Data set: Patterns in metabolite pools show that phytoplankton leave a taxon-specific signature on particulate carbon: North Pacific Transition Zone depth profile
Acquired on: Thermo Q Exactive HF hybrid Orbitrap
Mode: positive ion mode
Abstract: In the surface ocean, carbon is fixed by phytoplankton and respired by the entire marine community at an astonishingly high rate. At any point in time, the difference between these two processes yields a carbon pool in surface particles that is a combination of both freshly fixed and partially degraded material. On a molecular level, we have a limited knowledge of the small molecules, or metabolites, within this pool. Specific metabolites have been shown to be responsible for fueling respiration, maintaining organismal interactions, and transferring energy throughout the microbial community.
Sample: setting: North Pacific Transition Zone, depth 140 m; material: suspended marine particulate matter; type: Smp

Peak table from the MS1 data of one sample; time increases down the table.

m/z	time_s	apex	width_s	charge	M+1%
73.077	946	4.2e4	35	-	-
105.043	946	4.1e4	28	-	-
175.098	947	3.6e4	14	-	-
159.017	948	1.3e5	161	-	-
521.898	948	3.4e4	5	-	-
65.012	951	3.9e4	35	-	-
135.102	951	3.5e4	16	-	-
195.025	952	1.5e5	15	-	-
253.015	952	4.9e4	17	-	-
267.976	953	3.5e4	14	-	-
236.051	953	6.3e4	22	-	-
316.995	953	4.8e4	13	-	-
168.113	954	3.6e4	17	-	-
161.014	955	6.9e4	41	-	-
353.981	955	4.2e4	10	-	-
189.114	955	3.4e4	25	-	-
126.077	956	5.4e4	68	-	-
124.076	956	3.8e4	33	-	-
123.007	956	3.4e4	8	-	-
86.097	957	3.5e4	27	-	-
164.178	957	3.4e4	8	-	-
454.960	957	3.3e4	13	-	-
275.091	958	1.6e5	264	-	-
198.997	958	5.3e4	39	-	-
187.144	958	4.7e4	53	-	-
209.026	958	3.7e4	44	-	-
120.102	958	3.3e4	8	-	-
190.108	958	3.2e4	7	-	-
313.176	959	3.6e4	43	-	-
115.060	960	8.7e4	14	-	-
342.995	960	6.2e4	58	-	-
249.185	960	4.7e4	36	-	-
109.101	960	4.3e4	89	-	-
127.050	960	4.3e4	64	-	-
195.121	960	3.6e4	19	-	-
156.038	960	3.5e4	42	-	-
327.027	960	3.3e4	6	-	-
313.143	961	5.4e4	87	-	-
139.028	962	4.9e4	13	-	-
60.081	962	4.8e4	31	-	-
225.037	962	4.3e4	22	-	-
189.062	962	3.9e4	87	-	-
421.902	962	3.8e4	7	-	-
155.107	962	3.7e4	11	-	-
103.131	962	6.4e4	29	-	-
167.123	962	6.2e4	21	-	-
185.034	962	5.2e4	13	-	-
229.016	962	4.0e4	41	-	-
476.962	962	3.8e4	24	-	-
248.017	962	3.7e4	8	-	-
139.050	962	3.3e4	12	-	-
115.059	963	1.1e5	18	-	-
111.039	963	4.2e4	24	-	-
83.018	963	4.0e4	19	-	-
150.102	963	4.0e4	53	-	-
153.102	963	3.5e4	32	-	-
103.087	964	1.4e5	4	-	-
85.077	964	1.0e5	5	-	-
142.048	964	5.0e4	18	-	-
119.083	964	4.1e4	47	-	-
142.098	964	3.6e4	39	-	-
138.103	965	4.4e4	47	-	-
115.095	965	4.1e4	46	-	-
356.938	965	4.0e4	25	-	-
432.937	967	3.7e4	17	-	-
274.274	967	3.3e4	6	-	-
232.119	967	3.3e4	13	-	-
74.033	968	4.3e4	70	-	-
183.160	969	3.4e4	16	-	-
84.045	970	4.8e4	158	-	-
128.071	970	3.2e4	21	-	-
416.978	971	4.9e4	23	-	-
384.221	971	4.0e4	20	-	-
116.118	971	3.9e4	29	-	-
73.077	971	3.7e4	47	-	-
115.059	972	1.1e5	23	-	-
217.107	972	5.4e4	90	-	-
119.069	972	3.3e4	24	-	-
156.983	972	3.9e4	51	-	-
141.001	974	3.5e4	26	-	-
153.039	974	3.4e4	11	-	-
115.095	975	3.9e4	68	-	-
452.946	975	3.4e4	16	-	-
112.076	975	3.3e4	47	-	-
139.028	976	5.7e4	16	-	-
199.180	977	4.3e4	70	-	-
163.075	978	5.4e4	157	-	-
142.048	978	4.8e4	11	-	-
96.064	981	9.4e4	120	-	-
130.098	981	4.8e4	56	-	-
120.091	981	3.8e4	64	-	-
128.019	981	3.5e4	5	-	-
241.025	981	3.3e4	7	-	-
365.207	982	4.6e4	63	-	-
95.049	982	3.9e4	88	-	-
195.088	983	3.3e4	24	-	-
83.018	984	4.1e4	21	-	-
272.009	984	3.9e4	31	-	-
153.039	985	3.5e4	17	-	-
664.875	985	3.4e4	28	-	-
287.002	986	3.2e4	23	-	-
115.060	987	8.9e4	23	-	-
580.905	987	4.2e4	27	-	-
128.019	988	3.4e4	9	-	-
85.040	989	3.6e4	7	-	-
105.954	990	1.0e5	28	-	-
578.907	990	4.5e4	76	-	-
72.045	990	3.5e4	15	-	-
662.877	990	3.8e4	16	-	-
99.092	990	3.3e4	33	-	-
277.199	991	4.1e4	85	-	-
155.107	992	3.6e4	14	-	-
213.093	992	3.6e4	16	-	-
135.066	993	3.9e4	97	-	-
134.071	993	3.7e4	8	-	-
168.595	994	5.2e4	21	-	-
208.039	994	4.9e4	41	-	-
130.123	994	3.5e4	23	-	-
229.016	995	3.9e4	41	-	-
267.976	995	3.5e4	9	-	-
127.050	996	3.5e4	40	-	-
165.102	996	3.4e4	9	-	-
115.060	997	8.4e4	11	-	-
115.059	998	1.0e5	22	-	-
289.984	999	3.5e4	30	-	-
140.056	999	4.8e4	89	-	-
173.992	999	3.8e4	23	-	-
169.097	999	3.6e4	16	-	-
126.091	1003	3.6e4	8	-	-
225.038	1004	5.2e4	30	-	-
116.059	1004	3.7e4	5	-	-
96.056	1004	3.4e4	103	-	-
185.095	1005	4.8e4	16	-	-
148.097	1006	4.9e4	12	-	-
183.036	1007	1.1e5	69	-	-
227.533	1007	4.5e4	13	-	-
90.055	1007	3.5e4	31	-	-
116.118	1007	3.5e4	51	-	-
313.176	1007	3.4e4	42	-	-
164.178	1008	3.5e4	10	-	-
343.991	1008	3.3e4	19	-	-
105.034	1008	3.3e4	44	-	-
64.016	1008	2.2e5	113	-	-
115.060	1008	7.7e4	12	-	-
195.121	1008	4.0e4	60	-	-
180.054	1009	6.6e4	13	-	-
124.076	1009	3.6e4	42	-	-
277.088	1009	3.5e4	23	-	-
139.028	1010	5.4e4	23	-	-
249.185	1010	4.0e4	43	-	-
267.976	1010	3.7e4	13	-	-
150.102	1010	3.4e4	12	-	-
232.119	1010	3.3e4	23	-	-
126.077	1012	3.3e4	5	-	-
119.084	1013	3.4e4	37	-	-
162.103	1013	3.2e4	15	-	-
227.024	1014	4.2e4	102	-	-
190.050	1014	3.7e4	23	-	-
97.001	1014	3.5e4	7	-	-
85.077	1015	3.8e4	14	-	-
74.033	1015	3.8e4	18	-	-
153.039	1016	3.8e4	68	-	-
156.983	1016	3.7e4	13	-	-
351.018	1016	3.5e4	11	-	-
128.071	1016	3.4e4	36	-	-
116.059	1017	3.4e4	18	-	-
154.005	1018	3.3e4	26	-	-
662.876	1020	3.7e4	17	-	-
648.885	1021	4.2e4	28	-	-
353.207	1021	3.4e4	40	-	-
123.112	1022	4.5e4	5	-	-
108.081	1022	3.4e4	6	-	-
322.847	1023	4.2e4	43	-	-
147.113	1025	6.0e4	27	-	-
213.094	1025	3.7e4	5	-	-
113.060	1026	3.3e4	9	-	-
528.353	1027	3.3e4	21	-	-
480.940	1027	3.5e4	33	-	-
211.096	1027	3.3e4	13	-	-
266.223	1028	4.3e4	84	-	-
65.012	1028	3.8e4	74	-	-
123.393	1031	5.4e4	26	-	-
260.988	1031	3.6e4	15	-	-
439.994	1032	1.5e5	361	-	-
170.068	1032	1.4e5	11	-	-
399.969	1032	3.9e4	51	-	-
129.077	1032	3.2e4	27	-	-
545.939	1034	4.1e4	47	-	-
154.036	1034	3.4e4	5	-	-
356.937	1035	3.4e4	8	-	-
124.076	1036	4.1e4	32	-	-
229.016	1036	3.5e4	14	-	-
143.067	1036	7.1e4	206	-	-
324.845	1036	4.9e4	74	-	-
120.091	1036	4.1e4	41	-	-
126.077	1036	3.8e4	39	-	-
444.867	1037	8.3e4	34	-	-
147.977	1037	5.6e4	310	-	-
279.159	1037	4.6e4	142	-	-
225.037	1038	6.4e4	69	-	-
98.060	1038	4.6e4	26	-	-
157.979	1038	4.1e4	29	-	-
148.097	1038	3.7e4	30	-	-
312.910	1039	3.9e4	60	-	-
167.050	1041	8.2e4	60	-	-
155.107	1041	3.5e4	25	-	-
173.992	1042	3.6e4	11	-	-
181.051	1044	8.2e4	256	-	-
650.882	1044	3.6e4	14	-	-
105.954	1045	1.2e5	68	-	-
456.958	1045	3.3e4	14	-	-
115.059	1045	1.4e5	9	-	-
102.022	1045	1.2e5	34	-	-
125.020	1045	1.1e5	192	-	-
167.093	1045	4.3e4	67	-	-
123.112	1045	3.6e4	25	-	-
190.050	1045	3.6e4	8	-	-
142.007	1046	3.8e4	15	-	-
170.117	1046	3.8e4	45	-	-
277.199	1046	3.6e4	34	-	-
353.207	1046	3.5e4	23	-	-
127.050	1046	3.3e4	46	-	-
246.028	1046	3.3e4	9	-	-
111.067	1047	6.7e4	61	-	-
106.038	1048	6.9e4	118	-	-
150.102	1048	4.0e4	83	-	-
117.102	1048	3.4e4	46	-	-
123.393	1049	4.8e4	18	-	-
247.166	1049	4.7e4	11	-	-
130.098	1049	4.7e4	124	-	-
156.038	1049	3.7e4	64	-	-
442.869	1050	8.1e4	24	-	-
528.353	1050	3.3e4	11	-	-
189.062	1052	3.6e4	13	-	-
99.092	1052	3.4e4	25	-	-
223.097	1052	3.2e4	45	-	-
142.048	1053	5.8e4	21	-	-
101.108	1053	4.0e4	10	-	-
213.094	1053	3.9e4	6	-	-
187.999	1053	3.7e4	21	-	-
74.531	1054	4.9e4	17	-	-
267.976	1054	4.0e4	35	-	-
128.071	1054	3.3e4	7	-	-
396.004	1054	5.5e4	75	-	-
165.008	1054	3.9e4	19	-	-
72.045	1054	3.7e4	29	-	-
183.994	1055	5.3e4	119	-	-
100.076	1057	1.5e5	413	-	-
115.060	1057	7.8e4	15	-	-
270.279	1057	4.0e4	88	-	-
108.081	1057	3.4e4	12	-	-
274.274	1058	4.1e4	8	-	-
83.018	1058	3.7e4	92	-	-
177.055	1059	4.2e4	102	-	-
151.098	1059	4.0e4	49	-	-
168.077	1060	4.2e4	195	-	-
138.091	1060	3.6e4	14	-	-
97.001	1060	3.5e4	45	-	-
168.113	1062	4.0e4	47	-	-
141.000	1063	4.3e4	71	-	-
95.049	1064	4.0e4	22	-	-
156.077	1064	5.9e4	23	-	-
712.878	1064	3.9e4	25	-	-
123.112	1064	3.8e4	13	-	-
123.393	1066	4.3e4	12	-	-
99.092	1069	3.5e4	20	-	-
440.996	1070	6.3e4	9	-	-
167.050	1070	6.2e4	16	-	-
173.992	1070	4.0e4	59	-	-
247.167	1070	3.9e4	60	-	-
147.113	1070	3.6e4	25	-	-
327.001	1070	3.3e4	16	-	-
74.033	1071	4.4e4	68	-	-
126.077	1071	3.8e4	58	-	-
139.028	1072	6.9e4	59	-	-
85.077	1073	5.2e4	40	-	-
138.103	1073	3.5e4	78	-	-
496.917	1073	4.2e4	14	-	-
152.047	1074	7.4e4	228	-	-
241.025	1074	3.8e4	10	-	-
299.981	1074	3.6e4	6	-	-
154.097	1075	4.4e4	123	-	-
105.034	1075	3.3e4	41	-	-
230.140	1076	3.9e4	49	-	-
213.094	1076	3.5e4	6	-	-
732.855	1077	3.5e4	9	-	-
232.984	1078	5.5e4	12	-	-
123.393	1078	4.9e4	13	-	-
475.962	1078	3.6e4	21	-	-
189.062	1079	3.9e4	40	-	-
123.141	1079	3.3e4	14	-	-
105.066	1080	6.1e4	64	-	-
128.071	1080	3.2e4	21	-	-
229.016	1081	4.3e4	194	-	-
312.910	1081	3.9e4	68	-	-
122.689	1083	5.8e4	35	-	-
123.112	1083	3.6e4	19	-	-
140.015	1083	3.4e4	8	-	-
63.064	1084	1.4e5	405	-	-
137.056	1085	4.6e4	38	-	-
249.185	1085	4.3e4	16	-	-
115.060	1086	9.1e4	13	-	-
208.074	1086	4.3e4	15	-	-
199.180	1087	4.4e4	93	-	-
98.060	1087	3.6e4	53	-	-
113.060	1088	3.3e4	9	-	-
395.008	1090	5.4e4	89	-	-
201.001	1091	3.4e4	55	-	-
450.948	1091	3.4e4	13	-	-
211.096	1092	3.7e4	16	-	-
167.050	1092	5.3e4	12	-	-
141.000	1092	3.7e4	28	-	-
112.076	1093	4.7e4	143	-	-
123.393	1093	4.1e4	10	-	-
232.119	1093	3.8e4	21	-	-
164.611	1094	6.0e4	80	-	-
413.996	1094	4.9e4	153	-	-
456.959	1094	4.8e4	16	-	-
116.059	1094	3.2e4	20	-	-
503.912	1095	8.8e4	9	-	-
289.984	1095	3.9e4	108	-	-
201.021	1095	3.9e4	10	-	-
104.107	1095	3.6e4	30	-	-
251.985	1095	3.3e4	62	-	-
158.027	1096	5.1e4	17	-	-
124.076	1096	3.3e4	14	-	-
399.969	1097	3.6e4	46	-	-
283.282	1099	7.0e4	22	-	-
95.049	1101	5.3e4	71	-	-
72.045	1101	3.3e4	65	-	-
156.983	1101	4.7e4	8	-	-
115.060	1102	9.4e4	14	-	-
230.140	1103	4.1e4	39	-	-
256.263	1103	3.5e4	19	-	-
528.353	1103	3.5e4	23	-	-
115.060	1105	5.3e4	7	-	-
227.530	1105	5.2e4	94	-	-
127.050	1105	4.3e4	36	-	-
123.112	1105	3.4e4	14	-	-
168.113	1107	3.4e4	38	-	-
113.091	1108	4.3e4	100	-	-
185.032	1108	3.7e4	24	-	-
115.059	1110	1.2e5	6	-	-
156.038	1110	4.1e4	49	-	-
137.071	1110	3.6e4	112	-	-
203.036	1110	6.8e4	132	-	-
227.024	1110	4.3e4	152	-	-
227.532	1111	4.6e4	10	-	-
142.098	1111	4.0e4	17	-	-
277.199	1111	3.6e4	58	-	-
101.985	1111	3.6e4	50	-	-
223.096	1112	4.0e4	42	-	-
105.034	1112	3.3e4	16	-	-
183.036	1113	1.0e5	152	-	-
225.037	1113	5.8e4	49	-	-
148.097	1113	4.3e4	218	-	-
480.940	1114	4.2e4	16	-	-
167.107	1114	4.0e4	11	-	-
74.033	1114	4.0e4	23	-	-
141.001	1114	3.8e4	54	-	-
168.050	1115	4.0e4	18	-	-
76.076	1115	3.7e4	34	-	-
147.113	1115	3.4e4	23	-	-
144.102	1115	3.3e4	23	-	-
161.014	1117	3.8e4	85	-	-
455.961	1117	3.4e4	28	-	-
181.082	1119	1.0e5	246	-	-
444.867	1119	7.0e4	8	-	-
251.985	1119	3.5e4	28	-	-
99.092	1119	3.4e4	38	-	-
496.917	1119	3.3e4	25	-	-
157.028	1119	9.4e4	101	-	-
189.062	1119	4.1e4	31	-	-
138.091	1119	3.3e4	9	-	-
153.039	1121	3.5e4	90	-	-
627.911	1122	4.1e4	74	-	-
139.028	1123	5.4e4	13	-	-
85.085	1123	3.9e4	34	-	-
154.036	1123	3.4e4	56	-	-
165.008	1123	3.3e4	6	-	-
84.045	1125	3.9e4	134	-	-
123.964	1125	3.4e4	48	-	-
195.088	1127	4.9e4	152	-	-
356.937	1127	4.2e4	8	-	-
155.107	1127	3.6e4	62	-	-
208.039	1128	5.0e4	42	-	-
280.002	1128	4.0e4	115	-	-
115.059	1128	6.9e4	17	-	-
190.050	1129	3.4e4	14	-	-
199.180	1130	3.6e4	32	-	-
352.014	1130	3.4e4	32	-	-
74.072	1133	4.1e4	22	-	-
115.059	1136	6.9e4	26	-	-
98.995	1136	3.4e4	17	-	-
167.093	1137	4.6e4	94	-	-
164.177	1137	3.7e4	6	-	-
123.112	1137	3.6e4	21	-	-
126.077	1137	3.3e4	35	-	-
183.073	1138	7.2e4	172	-	-
147.113	1138	4.0e4	18	-	-
